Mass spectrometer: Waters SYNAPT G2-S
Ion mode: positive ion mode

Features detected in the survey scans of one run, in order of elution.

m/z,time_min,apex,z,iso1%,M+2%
301.182,10.88,1.3e3,-,-,-
186.188,10.88,1.0e3,-,-,-
329.235,10.89,7.7e2,-,-,-
307.254,10.90,7.3e2,1,33,-
307.252,10.91,6.5e2,-,-,-
327.220,10.93,7.8e2,1,23,-
135.118,10.93,7.4e2,-,-,-
516.251,10.94,6.5e2,1,44,-
357.176,10.94,7.5e2,-,-,-
337.240,10.95,2.9e3,-,-,-
241.887,10.95,7.2e2,-,-,-
338.347,10.95,7.4e2,-,-,-
191.182,10.95,7.5e2,-,-,-
239.094,10.95,7.4e2,-,-,-
353.215,10.96,1.7e3,1,26,-
209.194,10.96,7.9e2,1,24,-
285.099,10.96,1.9e3,1,18,-
293.213,10.97,2.3e3,-,-,-
309.187,10.97,7.3e2,-,-,-
186.188,11.01,2.8e3,1,14,-
353.084,11.01,4.2e3,1,30,11
337.110,11.02,4.0e4,1,15,2
149.061,11.02,6.9e3,1,11,-
435.206,11.02,2.2e3,1,21,-
105.034,11.02,1.7e3,-,-,-
395.213,11.02,9.9e2,1,28,-
118.066,11.02,8.9e2,-,-,-
298.350,11.02,8.3e2,-,-,-
381.135,11.02,6.3e2,-,-,-
451.180,11.03,2.0e3,1,21,-
357.243,11.03,1.3e3,1,29,-
357.245,11.04,1.3e3,1,28,-
325.217,11.04,7.1e2,1,26,-
581.265,11.04,6.4e2,-,-,-
253.145,11.04,1.2e3,1,21,-
597.241,11.06,7.2e2,-,-,-
215.129,11.07,6.6e2,-,-,-
191.146,11.11,8.7e2,1,14,-
111.092,11.11,7.4e2,-,-,-
332.337,11.13,1.8e3,1,23,-
825.337,11.14,1.0e3,1,37,-
229.089,11.16,1.1e3,1,20,-
839.305,11.16,1.1e4,1,40,18
823.331,11.16,7.3e3,1,40,-
783.338,11.16,6.9e2,1,42,-
818.375,11.18,3.2e3,1,53,9
175.135,11.18,1.2e3,-,-,-
359.246,11.18,1.0e3,1,25,-
354.291,11.19,3.1e3,1,23,-
103.076,11.20,9.4e2,-,-,-
430.895,11.22,4.7e3,1,13,87
428.898,11.22,2.8e3,1,12,-
320.924,11.22,2.4e3,-,-,-
318.927,11.22,2.0e3,-,-,-
322.922,11.22,1.3e3,-,-,-
208.956,11.22,1.2e3,-,-,-
210.953,11.22,6.5e2,-,-,-
314.346,11.23,2.0e3,1,29,-
434.890,11.23,1.8e3,-,-,-
322.185,11.26,1.1e3,1,29,-
332.336,11.28,1.1e4,1,23,5
402.364,11.28,8.5e3,1,24,4
283.267,11.29,2.9e3,1,23,-
251.168,11.29,1.0e3,1,19,-
273.114,11.34,2.6e3,1,15,-
149.025,11.36,2.2e3,-,-,-
285.339,11.37,1.1e3,-,-,-
249.187,11.37,8.8e2,-,-,-
241.181,11.37,8.7e2,-,-,-
227.204,11.39,7.1e2,-,-,-
284.335,11.39,4.1e3,-,-,-
400.350,11.39,8.3e2,-,-,-
372.353,11.40,2.6e3,1,30,-
397.169,11.42,1.1e3,-,-,-
315.199,11.43,6.4e2,-,-,-
200.204,11.45,2.7e3,1,15,-
299.224,11.46,1.0e3,-,-,-
199.172,11.47,6.5e2,-,-,-
349.066,11.48,2.0e3,-,-,-
327.083,11.49,2.1e4,1,14,2
326.383,11.49,7.1e3,1,22,4
479.279,11.50,6.4e2,-,-,-
451.190,11.52,6.4e2,-,-,-
357.176,11.55,1.2e3,-,-,-
839.305,11.55,1.0e3,-,-,-
163.077,11.55,6.7e2,-,-,-
105.034,11.56,7.2e2,-,-,-
307.099,11.56,1.3e3,-,-,-
322.185,11.56,6.6e2,-,-,-
275.113,11.57,6.5e2,-,-,-
171.151,11.57,6.4e2,-,-,-
155.130,11.60,6.4e2,-,-,-
285.099,11.60,1.0e3,-,-,-
296.299,11.61,1.2e3,-,-,-
399.365,11.61,9.9e2,-,-,-
437.320,11.62,7.4e2,1,37,-
267.176,11.64,2.0e3,1,12,-
155.048,11.64,1.8e3,-,-,-
98.985,11.65,3.5e3,-,-,-
289.159,11.66,4.6e3,1,17,-
